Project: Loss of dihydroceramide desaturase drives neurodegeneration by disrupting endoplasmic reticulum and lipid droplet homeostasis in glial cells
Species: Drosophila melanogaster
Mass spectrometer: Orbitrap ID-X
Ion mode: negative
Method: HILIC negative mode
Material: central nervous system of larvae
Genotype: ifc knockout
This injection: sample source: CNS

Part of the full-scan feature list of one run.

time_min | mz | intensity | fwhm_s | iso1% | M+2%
6.57 | 236.031 | 1.1e4 | 8 | - | -
6.57 | 157.052 | 1.0e4 | 8 | - | -
6.57 | 134.047 | 1.0e4 | 15 | - | -
6.57 | 172.958 | 9.4e3 | 6 | - | -
6.57 | 148.040 | 9.2e3 | 30 | - | -
6.57 | 194.906 | 8.8e3 | 15 | - | -
6.57 | 112.052 | 7.9e3 | 21 | - | -
6.57 | 114.020 | 7.7e3 | 19 | - | -
6.57 | 138.031 | 5.8e3 | 13 | - | -
6.57 | 133.014 | 5.6e3 | 8 | - | -
6.57 | 235.954 | 5.6e3 | 9 | - | -
6.57 | 142.051 | 4.8e3 | 15 | - | -
6.57 | 160.025 | 4.4e3 | 11 | - | -
6.57 | 109.041 | 4.1e3 | 17 | - | -
6.57 | 137.036 | 3.8e3 | 15 | - | -
6.57 | 118.041 | 3.6e3 | 8 | - | -
6.57 | 158.036 | 3.5e3 | 15 | - | -
6.57 | 111.056 | 3.3e3 | 19 | - | -
6.57 | 232.925 | 3.2e3 | 11 | - | -
6.57 | 124.040 | 3.2e3 | 13 | - | -
6.57 | 132.030 | 2.8e3 | 13 | - | -
6.57 | 112.040 | 2.8e3 | 15 | - | -
6.57 | 100.040 | 2.7e3 | 32 | - | -
6.57 | 166.957 | 2.2e3 | 9 | - | -
6.57 | 238.109 | 2.1e3 | 22 | - | -
6.57 | 86.025 | 1.9e3 | 11 | - | -
6.57 | 146.046 | 1.9e3 | 8 | - | -
6.57 | 90.971 | 1.8e3 | 17 | - | -
6.57 | 171.139 | 1.8e3 | 8 | - | -
6.60 | 93.009 | 2.3e4 | 10 | 15 | -
6.60 | 98.025 | 2.2e4 | 34 | - | -
6.60 | 255.229 | 1.1e4 | 11 | - | -
6.60 | 78.958 | 8.7e3 | 8 | - | -
6.60 | 92.025 | 8.1e3 | 25 | - | -
6.60 | 174.957 | 7.8e3 | 21 | - | -
6.60 | 283.259 | 5.3e3 | 15 | - | -
6.60 | 312.026 | 4.4e3 | 8 | - | -
6.60 | 229.012 | 4.1e3 | 10 | - | -
6.60 | 116.934 | 3.7e3 | 92 | - | -
6.60 | 140.917 | 3.6e3 | 8 | - | -
6.60 | 110.025 | 2.7e3 | 29 | - | -
6.60 | 129.056 | 2.6e3 | 21 | - | -
6.60 | 143.108 | 2.2e3 | 15 | - | -
6.60 | 168.050 | 2.1e3 | 13 | - | -
6.60 | 439.087 | 2.1e3 | 11 | - | -
6.60 | 122.025 | 1.8e3 | 13 | - | -
6.63 | 254.914 | 1.8e4 | 6 | - | -
6.63 | 96.960 | 9.4e3 | 8 | - | -
6.63 | 122.907 | 8.3e3 | 8 | - | -
6.63 | 92.022 | 5.1e3 | 26 | - | -
6.63 | 170.997 | 4.4e3 | 15 | - | -
6.63 | 105.046 | 2.7e3 | 13 | - | -
6.67 | 412.883 | 7.3e3 | 15 | - | -
6.67 | 156.946 | 6.9e3 | 32 | - | -
6.67 | 118.951 | 6.4e3 | 34 | - | -
6.67 | 414.847 | 5.4e3 | 32 | - | -
6.67 | 510.859 | 4.7e3 | 13 | - | -
6.67 | 308.058 | 4.4e3 | 63 | - | -
6.67 | 180.952 | 2.8e3 | 10 | - | -
6.67 | 644.906 | 2.1e3 | 11 | - | -
6.70 | 610.802 | 1.8e4 | 9 | 5 | -
6.70 | 512.826 | 1.3e4 | 25 | - | -
6.70 | 488.877 | 8.4e3 | 9 | - | -
6.70 | 158.923 | 5.6e3 | 15 | - | -
6.70 | 294.928 | 4.0e3 | 11 | - | -
6.70 | 102.020 | 3.0e3 | 17 | - | -
6.73 | 292.916 | 8.6e3 | 15 | - | -
6.73 | 176.931 | 4.3e3 | 8 | - | -
6.73 | 198.918 | 4.1e3 | 42 | - | -
6.76 | 586.856 | 6.0e3 | 11 | - | -
6.76 | 684.835 | 2.3e3 | 11 | - | -
6.79 | 80.963 | 4.8e3 | 11 | - | -
6.79 | 742.888 | 2.3e3 | 19 | - | -
6.79 | 96.993 | 1.8e3 | 21 | - | -
6.82 | 610.802 | 1.5e4 | 15 | - | -
6.82 | 135.945 | 5.1e3 | 15 | - | -
6.82 | 136.962 | 2.4e3 | 9 | - | -
6.86 | 439.088 | 3.5e3 | 11 | - | -
6.86 | 302.534 | 2.9e3 | 8 | - | -
6.86 | 347.041 | 2.1e3 | 8 | - | -
6.86 | 81.046 | 1.9e3 | 17 | - | -
6.89 | 341.109 | 8.6e3 | 11 | - | -
6.89 | 121.029 | 5.7e3 | 10 | - | -
6.89 | 608.839 | 4.1e3 | 30 | - | -
6.89 | 644.910 | 3.7e3 | 23 | - | -
6.89 | 182.997 | 3.5e3 | 11 | - | -
6.89 | 130.041 | 3.4e3 | 10 | - | -
6.89 | 152.985 | 2.9e3 | 10 | - | -
6.89 | 112.004 | 1.9e3 | 13 | - | -
6.92 | 114.936 | 5.4e3 | 10 | - | -
6.92 | 142.051 | 4.3e3 | 15 | - | -
6.92 | 275.022 | 4.1e3 | 8 | - | -
6.92 | 118.041 | 2.7e3 | 13 | - | -
6.92 | 147.030 | 2.5e3 | 11 | - | -
6.92 | 162.982 | 2.4e3 | 8 | - | -
6.95 | 230.991 | 9.3e3 | 15 | - | -
6.95 | 412.883 | 7.8e3 | 33 | - | -
6.95 | 179.056 | 5.6e3 | 10 | - | -
6.95 | 116.025 | 4.9e3 | 12 | - | -
6.95 | 140.010 | 2.8e3 | 19 | - | -
6.95 | 144.056 | 2.4e3 | 15 | - | -
6.95 | 71.014 | 1.8e3 | 10 | - | -
6.98 | 152.986 | 1.0e4 | 10 | - | -
6.98 | 333.060 | 7.0e3 | 8 | - | -
6.98 | 115.002 | 6.3e3 | 10 | - | -
6.98 | 174.947 | 5.1e3 | 12 | - | -
6.98 | 135.945 | 5.0e3 | 8 | 15 | -
6.98 | 132.020 | 4.4e3 | 10 | - | -
6.98 | 197.895 | 3.5e3 | 38 | - | -
6.98 | 94.013 | 3.4e3 | 10 | - | -
6.98 | 109.041 | 2.8e3 | 12 | - | -
6.98 | 255.227 | 2.8e3 | 21 | - | -
6.98 | 136.040 | 2.4e3 | 21 | - | -
6.98 | 115.040 | 2.2e3 | 12 | - | -
6.98 | 112.040 | 2.1e3 | 8 | - | -
6.98 | 105.046 | 2.0e3 | 21 | - | -
6.98 | 123.056 | 1.8e3 | 29 | - | -
7.02 | 99.019 | 6.8e3 | 19 | - | -
7.02 | 80.965 | 6.5e3 | 10 | - | -
7.02 | 510.861 | 5.4e3 | 29 | - | -
7.02 | 114.056 | 5.2e3 | 21 | - | -
7.02 | 76.970 | 4.1e3 | 10 | - | -
7.02 | 87.045 | 2.9e3 | 12 | - | -
7.02 | 107.934 | 2.7e3 | 13 | - | -
7.02 | 86.025 | 1.8e3 | 15 | - | -
7.05 | 334.880 | 1.3e4 | 42 | - | -
7.05 | 255.229 | 8.5e3 | 19 | - | -
7.05 | 107.025 | 5.6e3 | 75 | - | -
7.05 | 102.020 | 3.9e3 | 10 | - | -
7.05 | 133.041 | 3.9e3 | 11 | - | -
7.05 | 154.062 | 3.9e3 | 8 | - | -
7.05 | 124.040 | 3.1e3 | 17 | - | -
7.05 | 144.975 | 3.0e3 | 11 | - | -
7.05 | 118.041 | 2.9e3 | 8 | - | -
7.05 | 194.937 | 2.2e3 | 21 | - | -
7.08 | 160.025 | 5.0e3 | 11 | - | -
7.08 | 111.020 | 4.5e3 | 13 | - | -
7.08 | 157.123 | 4.0e3 | 21 | - | -
7.08 | 137.035 | 3.2e3 | 27 | - | -
7.08 | 110.025 | 3.1e3 | 38 | - | -
7.08 | 111.056 | 2.9e3 | 27 | - | -
7.08 | 86.025 | 2.6e3 | 15 | - | -
7.08 | 85.004 | 2.0e3 | 17 | - | -
7.08 | 103.015 | 1.9e3 | 21 | - | -
7.11 | 97.041 | 2.1e4 | 11 | - | -
7.11 | 196.892 | 3.8e3 | 33 | - | -
7.11 | 85.029 | 3.1e3 | 15 | - | -
7.11 | 112.040 | 2.9e3 | 15 | - | -
7.11 | 90.971 | 2.7e3 | 17 | - | -
7.11 | 237.989 | 1.9e3 | 13 | - | -
7.11 | 146.036 | 1.8e3 | 23 | - | -
7.11 | 122.036 | 1.8e3 | 11 | - | -
7.14 | 254.914 | 1.8e4 | 27 | - | -
7.14 | 236.903 | 1.2e4 | 27 | - | -
7.14 | 135.045 | 5.9e3 | 21 | - | -
7.14 | 135.945 | 5.4e3 | 36 | - | -
7.14 | 132.020 | 5.2e3 | 31 | - | -
7.14 | 102.020 | 4.9e3 | 10 | - | -
7.14 | 125.900 | 4.6e3 | 27 | - | -
7.14 | 130.051 | 4.4e3 | 11 | - | -
7.14 | 102.056 | 4.0e3 | 25 | - | -
7.14 | 127.051 | 3.0e3 | 10 | - | -
7.14 | 258.002 | 2.9e3 | 17 | - | -
7.14 | 129.056 | 2.6e3 | 23 | - | -
7.14 | 107.934 | 2.5e3 | 15 | - | -
7.14 | 136.962 | 2.3e3 | 17 | - | -
7.14 | 163.025 | 2.2e3 | 21 | - | -
7.14 | 632.784 | 2.0e3 | 15 | - | -
7.14 | 98.967 | 1.9e3 | 17 | - | -
7.14 | 194.900 | 1.8e3 | 29 | - | -
7.17 | 114.936 | 8.1e3 | 17 | - | -
7.17 | 142.051 | 5.5e3 | 33 | - | -
7.17 | 76.970 | 5.1e3 | 15 | - | -
7.17 | 283.259 | 4.9e3 | 23 | - | -
7.17 | 162.982 | 3.5e3 | 23 | - | -
7.17 | 147.030 | 3.2e3 | 15 | - | -
7.17 | 346.056 | 2.8e3 | 8 | - | -
7.17 | 141.030 | 2.7e3 | 10 | - | -
7.17 | 394.847 | 1.8e3 | 23 | - | -
7.17 | 101.061 | 1.8e3 | 15 | - | -
7.21 | 524.000 | 7.2e3 | 11 | - | -
7.21 | 194.906 | 6.1e3 | 13 | - | -
7.21 | 114.056 | 5.9e3 | 11 | - | -
7.21 | 130.041 | 5.0e3 | 301 | - | -
7.21 | 164.072 | 3.4e3 | 29 | - | -
7.21 | 621.977 | 3.0e3 | 11 | - | -
7.21 | 155.046 | 2.2e3 | 21 | - | -
7.21 | 85.004 | 2.0e3 | 15 | - | -
7.21 | 127.897 | 1.8e3 | 46 | - | -
7.24 | 356.999 | 6.3e3 | 19 | - | -
7.24 | 96.977 | 4.8e3 | 71 | - | -
7.24 | 96.009 | 4.3e3 | 27 | - | -
7.24 | 199.170 | 2.5e3 | 15 | - | -
7.24 | 87.003 | 2.2e3 | 8 | - | -
7.24 | 115.076 | 1.8e3 | 27 | - | -
7.27 | 255.229 | 1.2e4 | 17 | 10 | -
7.27 | 103.040 | 7.2e3 | 145 | - | -
7.27 | 314.906 | 6.7e3 | 33 | - | -
7.27 | 116.034 | 4.9e3 | 23 | - | -
7.27 | 170.997 | 4.5e3 | 44 | - | -
